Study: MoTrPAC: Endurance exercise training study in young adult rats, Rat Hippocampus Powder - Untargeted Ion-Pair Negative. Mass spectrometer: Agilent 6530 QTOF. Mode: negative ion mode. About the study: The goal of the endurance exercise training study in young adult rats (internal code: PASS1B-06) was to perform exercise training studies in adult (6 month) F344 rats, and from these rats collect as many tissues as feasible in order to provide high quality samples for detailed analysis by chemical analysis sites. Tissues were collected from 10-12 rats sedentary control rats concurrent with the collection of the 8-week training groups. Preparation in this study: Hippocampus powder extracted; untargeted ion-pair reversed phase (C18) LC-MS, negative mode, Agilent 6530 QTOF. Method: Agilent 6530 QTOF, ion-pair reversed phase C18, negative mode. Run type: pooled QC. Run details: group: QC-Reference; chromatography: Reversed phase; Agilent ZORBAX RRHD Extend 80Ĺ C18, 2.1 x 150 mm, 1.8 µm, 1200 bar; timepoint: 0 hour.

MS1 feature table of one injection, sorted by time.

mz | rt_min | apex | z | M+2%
747.341 | 15.45 | 7.8e2 | - | -
587.179 | 15.45 | 7.5e2 | - | -
905.498 | 15.45 | 6.4e2 | - | -
677.455 | 15.46 | 1.9e3 | 1 | -
604.441 | 15.46 | 1.9e3 | - | -
655.471 | 15.46 | 1.3e3 | 1 | -
633.352 | 15.46 | 1.2e3 | - | -
630.377 | 15.46 | 1.0e3 | - | -
581.230 | 15.46 | 7.5e2 | - | -
915.524 | 15.46 | 6.0e2 | - | -
494.214 | 15.48 | 2.2e3 | - | -
568.316 | 15.48 | 1.4e3 | - | -
509.147 | 15.48 | 1.3e3 | - | -
907.540 | 15.48 | 1.1e3 | - | -
685.442 | 15.48 | 8.4e2 | - | -
688.414 | 15.48 | 7.0e2 | - | -
618.301 | 15.48 | 6.7e2 | - | -
681.324 | 15.50 | 1.8e3 | - | -
439.274 | 15.50 | 1.5e3 | - | -
497.189 | 15.50 | 1.4e3 | - | -
984.150 | 15.50 | 1.2e3 | - | -
1194.166 | 15.50 | 1.0e3 | - | -
607.496 | 15.50 | 9.9e2 | - | -
982.017 | 15.50 | 8.8e2 | - | -
576.377 | 15.50 | 7.4e2 | - | -
444.307 | 15.50 | 7.3e2 | - | -
939.230 | 15.51 | 2.2e3 | 1 | -
483.300 | 15.51 | 1.5e3 | - | -
1109.187 | 15.51 | 1.5e3 | - | -
1024.208 | 15.51 | 1.5e3 | 1 | -
640.340 | 15.51 | 1.3e3 | - | -
390.312 | 15.51 | 9.8e2 | - | -
1094.650 | 15.51 | 8.4e2 | - | -
946.148 | 15.53 | 1.8e3 | - | -
654.364 | 15.53 | 1.3e3 | 1 | -
566.101 | 15.53 | 1.2e3 | - | -
664.413 | 15.53 | 7.5e2 | - | -
622.335 | 15.53 | 6.8e2 | - | -
579.440 | 15.55 | 2.1e3 | - | -
653.455 | 15.55 | 1.8e3 | 1 | -
580.442 | 15.55 | 1.6e3 | - | -
555.192 | 15.55 | 1.5e3 | - | -
527.331 | 15.55 | 1.3e3 | - | -
883.542 | 15.55 | 1.3e3 | - | -
743.445 | 15.55 | 7.4e2 | - | -
637.193 | 15.55 | 7.3e2 | - | -
990.991 | 15.55 | 7.2e2 | - | -
552.218 | 15.56 | 2.2e3 | 1 | -
776.194 | 15.56 | 2.1e3 | - | -
549.242 | 15.56 | 2.1e3 | - | -
485.145 | 15.56 | 2.0e3 | - | -
643.238 | 15.56 | 1.8e3 | - | -
861.171 | 15.56 | 1.4e3 | 1 | -
1031.124 | 15.56 | 1.4e3 | - | -
1116.103 | 15.56 | 1.1e3 | - | -
659.402 | 15.56 | 9.8e2 | - | -
640.170 | 15.56 | 9.8e2 | - | -
813.192 | 15.56 | 8.6e2 | - | -
920.025 | 15.56 | 8.2e2 | - | -
747.457 | 15.56 | 7.5e2 | - | -
661.442 | 15.56 | 6.9e2 | - | -
971.169 | 15.58 | 1.6e3 | - | -
558.166 | 15.58 | 1.2e3 | - | -
983.141 | 15.58 | 1.1e3 | - | -
728.215 | 15.58 | 1.0e3 | - | -
546.282 | 15.58 | 9.8e2 | - | -
623.415 | 15.58 | 8.7e2 | 1 | -
910.993 | 15.58 | 8.1e2 | - | -
481.124 | 15.58 | 8.0e2 | - | -
971.863 | 15.58 | 7.2e2 | - | -
609.352 | 15.60 | 2.1e3 | - | -
390.269 | 15.60 | 2.0e3 | - | -
538.352 | 15.60 | 1.8e3 | 1 | -
711.458 | 15.60 | 1.7e3 | 1 | -
716.237 | 15.60 | 1.6e3 | - | -
801.215 | 15.60 | 1.4e3 | - | -
886.191 | 15.60 | 1.3e3 | - | -
545.280 | 15.60 | 1.1e3 | - | -
796.258 | 15.60 | 1.0e3 | - | -
520.311 | 15.60 | 9.4e2 | - | -
1141.123 | 15.60 | 8.3e2 | - | -
606.378 | 15.61 | 1.5e3 | - | -
759.567 | 15.61 | 9.7e2 | - | -
466.297 | 15.61 | 8.7e2 | - | -
457.316 | 15.61 | 8.4e2 | - | -
618.303 | 15.61 | 8.0e2 | - | -
972.165 | 15.63 | 1.6e3 | 1 | -
656.318 | 15.63 | 1.5e3 | - | -
775.410 | 15.63 | 1.0e3 | - | -
555.441 | 15.63 | 9.6e2 | - | -
595.320 | 15.63 | 9.4e2 | - | -
769.464 | 15.63 | 6.5e2 | - | -
907.678 | 15.65 | 2.2e3 | 1 | -
800.580 | 15.65 | 2.1e3 | 1 | -
616.169 | 15.65 | 2.1e3 | - | -
887.188 | 15.65 | 1.9e3 | 1 | -
826.271 | 15.65 | 1.8e3 | - | -
1050.662 | 15.65 | 1.7e3 | 1 | -
830.439 | 15.65 | 1.7e3 | - | -
911.246 | 15.65 | 1.6e3 | - | -
1142.121 | 15.65 | 1.5e3 | - | -
678.390 | 15.65 | 1.5e3 | - | -
1166.178 | 15.65 | 1.1e3 | - | -
1081.198 | 15.65 | 9.5e2 | - | -
1026.848 | 15.65 | 9.3e2 | - | -
650.367 | 15.65 | 9.0e2 | - | -
738.501 | 15.65 | 8.8e2 | - | -
704.120 | 15.65 | 8.5e2 | - | -
826.596 | 15.65 | 8.1e2 | - | -
689.248 | 15.65 | 6.5e2 | - | -
777.201 | 15.65 | 6.4e2 | - | -
750.641 | 15.65 | 6.1e2 | - | -
833.414 | 15.66 | 2.2e3 | 1 | -
717.234 | 15.66 | 2.2e3 | 1 | -
610.220 | 15.66 | 1.8e3 | 1 | -
607.246 | 15.66 | 1.5e3 | - | -
1057.143 | 15.66 | 1.5e3 | - | -
543.440 | 15.66 | 1.5e3 | 1 | -
918.389 | 15.66 | 1.4e3 | - | -
846.524 | 15.66 | 1.1e3 | - | -
1047.683 | 15.66 | 1.1e3 | - | -
856.567 | 15.66 | 9.5e2 | - | -
1025.843 | 15.66 | 9.0e2 | - | -
915.416 | 15.66 | 8.5e2 | - | -
1186.903 | 15.66 | 8.5e2 | - | -
741.290 | 15.66 | 7.8e2 | - | -
112.986 | 15.66 | 7.2e2 | - | -
534.166 | 15.68 | 1.9e3 | - | -
947.863 | 15.68 | 1.9e3 | 1 | 32
836.389 | 15.68 | 1.4e3 | - | -
619.143 | 15.68 | 1.3e3 | - | -
996.225 | 15.68 | 1.2e3 | - | -
607.464 | 15.68 | 1.2e3 | - | -
701.145 | 15.68 | 1.2e3 | - | -
698.176 | 15.68 | 1.2e3 | - | -
859.543 | 15.68 | 1.1e3 | 1 | -
695.199 | 15.68 | 1.1e3 | - | -
533.395 | 15.68 | 9.6e2 | - | -
786.123 | 15.68 | 9.5e2 | - | -
882.603 | 15.68 | 8.9e2 | - | -
521.457 | 15.68 | 8.3e2 | - | -
680.393 | 15.68 | 7.5e2 | - | -
458.168 | 15.68 | 5.9e2 | - | -
610.530 | 15.70 | 2.1e3 | - | -
656.314 | 15.70 | 1.6e3 | - | -
641.461 | 15.70 | 9.8e2 | - | -
530.423 | 15.70 | 9.5e2 | - | -
998.167 | 15.70 | 9.3e2 | - | -
906.010 | 15.70 | 8.5e2 | - | -
438.297 | 15.70 | 8.1e2 | - | -
944.523 | 15.70 | 6.8e2 | - | -
806.620 | 15.71 | 9.6e2 | - | -
608.249 | 15.71 | 8.8e2 | - | -
995.970 | 15.71 | 7.9e2 | - | -
981.956 | 15.71 | 6.8e2 | - | -
776.576 | 15.71 | 6.8e2 | - | -
567.344 | 15.71 | 6.7e2 | - | -
604.530 | 15.71 | 6.3e2 | - | -
716.448 | 15.73 | 1.9e3 | - | -
713.475 | 15.73 | 1.6e3 | 1 | -
933.689 | 15.73 | 1.2e3 | - | -
824.608 | 15.73 | 1.0e3 | 1 | -
580.114 | 15.73 | 8.6e2 | - | -
1082.718 | 15.73 | 7.2e2 | - | -
912.761 | 15.73 | 6.5e2 | - | -
1066.931 | 15.73 | 5.8e2 | - | -
621.337 | 15.75 | 1.2e3 | - | -
681.486 | 15.75 | 1.1e3 | - | -
493.255 | 15.75 | 1.1e3 | - | -
665.096 | 15.75 | 1.0e3 | - | -
990.989 | 15.75 | 9.7e2 | - | -
1083.723 | 15.75 | 9.4e2 | - | -
883.246 | 15.75 | 9.0e2 | - | -
468.282 | 15.75 | 8.8e2 | - | -
968.229 | 15.75 | 7.8e2 | - | -
866.576 | 15.75 | 7.2e2 | - | -
551.031 | 15.75 | 7.0e2 | - | -
1138.183 | 15.75 | 6.9e2 | - | -
1003.998 | 15.75 | 6.8e2 | - | -
655.468 | 15.75 | 6.7e2 | - | -
1123.996 | 15.75 | 6.6e2 | - | -
900.590 | 15.75 | 6.3e2 | - | -
496.230 | 15.76 | 1.7e3 | - | -
798.276 | 15.76 | 1.1e3 | - | -
499.205 | 15.76 | 9.4e2 | - | -
884.603 | 15.76 | 8.4e2 | 1 | -
481.313 | 15.76 | 8.3e2 | - | -
896.979 | 15.76 | 6.8e2 | - | -
735.242 | 15.76 | 6.5e2 | - | -
495.333 | 15.76 | 6.5e2 | - | -
581.321 | 15.76 | 6.0e2 | - | -
713.297 | 15.78 | 9.2e2 | - | -
471.265 | 15.78 | 9.1e2 | - | -
887.573 | 15.78 | 8.5e2 | - | -
888.578 | 15.78 | 8.3e2 | - | -
853.616 | 15.78 | 7.8e2 | - | -
1012.247 | 15.78 | 7.4e2 | - | -
650.269 | 15.78 | 7.3e2 | - | -
791.591 | 15.78 | 7.1e2 | - | -
820.221 | 15.78 | 7.0e2 | - | -
559.330 | 15.78 | 6.7e2 | - | -
1039.022 | 15.78 | 6.0e2 | - | -
1122.996 | 15.80 | 1.6e3 | - | -
760.589 | 15.80 | 1.1e3 | - | -
569.454 | 15.80 | 1.0e3 | - | -
352.212 | 15.80 | 1.0e3 | - | -
469.028 | 15.80 | 8.0e2 | - | -
636.346 | 15.80 | 6.0e2 | - | -
415.307 | 15.81 | 1.9e3 | - | -
953.042 | 15.81 | 1.9e3 | - | -
868.064 | 15.81 | 1.5e3 | - | -
668.355 | 15.81 | 1.3e3 | - | -
835.049 | 15.81 | 9.3e2 | - | -
628.317 | 15.81 | 8.7e2 | - | -
554.005 | 15.81 | 8.0e2 | - | -
561.358 | 15.81 | 7.8e2 | - | -
547.470 | 15.81 | 6.6e2 | - | -
1173.954 | 15.81 | 6.5e2 | 1 | -
267.232 | 15.83 | 1.7e3 | - | -
481.123 | 15.83 | 8.8e2 | - | -
402.298 | 15.83 | 8.4e2 | - | -
1005.004 | 15.83 | 6.5e2 | - | -
1051.515 | 15.83 | 6.3e2 | - | -
1124.221 | 15.83 | 5.9e2 | - | -
566.383 | 15.85 | 1.6e3 | - | -
651.080 | 15.85 | 9.9e2 | - | -
1080.948 | 15.85 | 9.5e2 | - | -
545.281 | 15.85 | 9.4e2 | - | -
328.198 | 15.85 | 9.0e2 | - | -
886.578 | 15.85 | 8.7e2 | - | -
783.085 | 15.85 | 7.6e2 | - | -
826.016 | 15.85 | 7.2e2 | - | -
828.789 | 15.85 | 6.9e2 | - | -
919.022 | 15.86 | 8.1e2 | 1 | -
909.263 | 15.86 | 7.0e2 | - | -
611.373 | 15.86 | 6.5e2 | - | -
969.720 | 15.86 | 6.4e2 | - | -
665.095 | 15.86 | 6.3e2 | - | -
486.876 | 15.88 | 2.1e3 | - | -
654.331 | 15.88 | 1.0e3 | - | -
821.031 | 15.88 | 9.8e2 | - | -
750.072 | 15.88 | 8.4e2 | - | -
1039.230 | 15.88 | 7.9e2 | - | -
712.440 | 15.88 | 7.1e2 | - | -
1165.928 | 15.88 | 7.0e2 | - | -
610.369 | 15.88 | 6.0e2 | - | -
1038.019 | 15.90 | 1.9e3 | - | -
715.415 | 15.90 | 1.9e3 | 1 | -
1124.209 | 15.90 | 1.3e3 | - | -
327.195 | 15.90 | 1.3e3 | - | -
450.299 | 15.90 | 9.5e2 | - | -
824.287 | 15.90 | 8.3e2 | - | -
877.503 | 15.90 | 7.3e2 | - | -
762.539 | 15.90 | 7.3e2 | - | -
567.381 | 15.90 | 7.1e2 | - | -
998.751 | 15.90 | 6.7e2 | - | -
475.203 | 15.90 | 6.2e2 | - | -
834.044 | 15.90 | 5.9e2 | - | -
387.252 | 15.91 | 2.2e3 | - | -
283.264 | 15.91 | 1.3e3 | - | -
824.604 | 15.91 | 9.8e2 | - | -
496.314 | 15.91 | 9.5e2 | - | -
484.277 | 15.91 | 8.4e2 | - | -
495.138 | 15.91 | 8.0e2 | - | -
729.593 | 15.91 | 7.5e2 | - | -
389.998 | 15.91 | 6.6e2 | - | -
556.981 | 15.91 | 6.4e2 | - | -
994.246 | 15.91 | 6.1e2 | - | -
1160.129 | 15.93 | 2.0e3 | - | -
552.352 | 15.93 | 1.8e3 | - | -
472.003 | 15.93 | 8.0e2 | - | -
1160.943 | 15.93 | 6.8e2 | - | -
763.543 | 15.93 | 6.2e2 | - | -
792.584 | 15.95 | 1.3e3 | - | -
647.292 | 15.95 | 1.0e3 | - | -
574.332 | 15.95 | 9.5e2 | - | -
869.566 | 15.95 | 8.0e2 | - | -
821.561 | 15.95 | 7.9e2 | - | -
728.595 | 15.96 | 1.1e3 | - | -
644.314 | 15.96 | 8.9e2 | - | -
656.473 | 15.96 | 7.3e2 | - | -
1173.627 | 15.98 | 1.8e3 | 1 | -
523.328 | 15.98 | 1.7e3 | 1 | -
834.533 | 15.98 | 1.5e3 | - | -
1046.693 | 15.98 | 1.0e3 | - | -
465.322 | 15.98 | 9.5e2 | - | -
499.362 | 15.98 | 7.5e2 | - | -
1017.493 | 15.98 | 6.6e2 | - | -
706.548 | 15.98 | 6.3e2 | - | -
559.335 | 15.98 | 5.9e2 | - | -
834.335 | 16.00 | 2.2e3 | - | -
1051.518 | 16.00 | 1.4e3 | 1 | -
831.361 | 16.00 | 1.2e3 | - | -
728.642 | 16.00 | 7.2e2 | - | -
933.525 | 16.00 | 6.9e2 | - | -
643.313 | 16.00 | 6.3e2 | - | -
655.435 | 16.00 | 5.9e2 | - | -
1190.720 | 16.01 | 1.8e3 | 1 | 40
828.611 | 16.01 | 1.8e3 | 1 | -
835.540 | 16.01 | 1.5e3 | - | -
848.546 | 16.01 | 1.0e3 | - | -
355.264 | 16.01 | 9.1e2 | - | -
620.321 | 16.01 | 9.1e2 | - | -
423.217 | 16.03 | 1.9e3 | - | -
589.196 | 16.03 | 1.7e3 | - | -
1033.529 | 16.03 | 1.3e3 | 1 | -
750.562 | 16.03 | 1.2e3 | - | -
502.246 | 16.03 | 1.1e3 | - | -
1187.745 | 16.03 | 9.9e2 | - | -
414.359 | 16.03 | 9.1e2 | - | -
1002.844 | 16.03 | 8.8e2 | - | -
1118.505 | 16.03 | 8.3e2 | - | -
919.312 | 16.03 | 8.3e2 | - | -
1072.706 | 16.03 | 8.1e2 | - | -
758.534 | 16.03 | 7.8e2 | - | -
995.453 | 16.03 | 7.4e2 | - | -
620.437 | 16.03 | 7.1e2 | - | -
878.628 | 16.03 | 5.9e2 | - | -
942.599 | 16.05 | 2.1e3 | 1 | -
922.288 | 16.05 | 1.9e3 | - | -
703.412 | 16.05 | 1.2e3 | - | -
510.166 | 16.05 | 1.2e3 | - | -
1027.580 | 16.05 | 9.3e2 | 1 | -
668.221 | 16.05 | 8.5e2 | - | -
785.410 | 16.05 | 7.3e2 | - | -
1007.266 | 16.05 | 7.2e2 | - | -
893.680 | 16.06 | 2.2e3 | 1 | -
1030.555 | 16.06 | 2.0e3 | 1 | -
923.865 | 16.06 | 1.7e3 | 1 | -
593.466 | 16.06 | 1.5e3 | 1 | -
1141.794 | 16.06 | 1.1e3 | - | -
782.445 | 16.06 | 1.1e3 | - | -
1138.821 | 16.06 | 1.1e3 | 1 | -
584.473 | 16.06 | 1.0e3 | - | -
397.243 | 16.06 | 8.7e2 | - | -
896.654 | 16.06 | 8.2e2 | - | -
1115.534 | 16.06 | 8.2e2 | - | -
576.374 | 16.06 | 7.3e2 | - | -
789.680 | 16.06 | 6.6e2 | - | -
1112.557 | 16.06 | 6.1e2 | - | -
634.320 | 16.06 | 6.0e2 | - | -
677.143 | 16.06 | 5.8e2 | - | -
835.344 | 16.06 | 5.8e2 | - | -
437.144 | 16.08 | 2.2e3 | - | -
612.342 | 16.08 | 2.0e3 | 1 | -
586.531 | 16.08 | 1.8e3 | - | -
592.168 | 16.08 | 1.4e3 | - | -
583.245 | 16.08 | 1.2e3 | - | -
596.437 | 16.08 | 9.3e2 | - | -
595.541 | 16.08 | 9.0e2 | - | -
1001.842 | 16.08 | 8.1e2 | - | -
916.339 | 16.08 | 7.3e2 | - | -
705.304 | 16.08 | 6.9e2 | - | -
132.923 | 16.08 | 6.6e2 | - | -
975.679 | 16.08 | 6.5e2 | - | -
468.282 | 16.08 | 6.3e2 | - | -
1004.291 | 16.08 | 6.2e2 | - | -
678.439 | 16.08 | 6.0e2 | - | -
1097.219 | 16.10 | 1.5e3 | 1 | -
674.172 | 16.10 | 8.6e2 | - | -
439.144 | 16.10 | 6.4e2 | - | -
390.310 | 16.10 | 6.3e2 | - | -
1182.199 | 16.11 | 1.4e3 | - | -
837.692 | 16.11 | 7.7e2 | - | -
1009.468 | 16.11 | 7.5e2 | - | -
469.030 | 16.11 | 6.4e2 | - | -
1173.445 | 16.11 | 6.3e2 | - | -
611.369 | 16.13 | 1.7e3 | - | -
572.312 | 16.13 | 7.3e2 | - | -
618.301 | 16.13 | 7.2e2 | - | -
863.708 | 16.15 | 2.1e3 | - | -
609.488 | 16.15 | 1.3e3 | - | -
495.299 | 16.15 | 1.3e3 | - | -
694.239 | 16.15 | 1.0e3 | - | -
608.394 | 16.15 | 9.8e2 | - | -
723.478 | 16.15 | 7.3e2 | - | -
531.235 | 16.16 | 1.5e3 | - | -
732.456 | 16.16 | 1.2e3 | 1 | -
498.244 | 16.16 | 1.2e3 | - | -
968.616 | 16.16 | 8.7e2 | 1 | -
424.190 | 16.16 | 8.3e2 | - | -
1009.837 | 16.16 | 7.8e2 | - | -
830.627 | 16.16 | 7.5e2 | - | -
849.541 | 16.16 | 7.5e2 | - | -
755.442 | 16.18 | 2.2e3 | 1 | -
939.738 | 16.18 | 2.2e3 | 1 | -
837.445 | 16.18 | 2.1e3 | 1 | -
1108.849 | 16.18 | 1.7e3 | 1 | -
971.595 | 16.18 | 1.7e3 | 1 | -
974.567 | 16.18 | 1.6e3 | 1 | -
609.260 | 16.18 | 1.5e3 | - | -
682.425 | 16.18 | 1.5e3 | - | -
726.453 | 16.18 | 1.5e3 | - | -
613.527 | 16.18 | 1.3e3 | - | -
840.416 | 16.18 | 1.3e3 | - | -
1056.706 | 16.18 | 1.2e3 | 1 | -
231.942 | 16.18 | 1.2e3 | - | -
697.217 | 16.18 | 1.1e3 | - | -
621.159 | 16.18 | 1.0e3 | - | -
754.671 | 16.18 | 1.0e3 | - | -
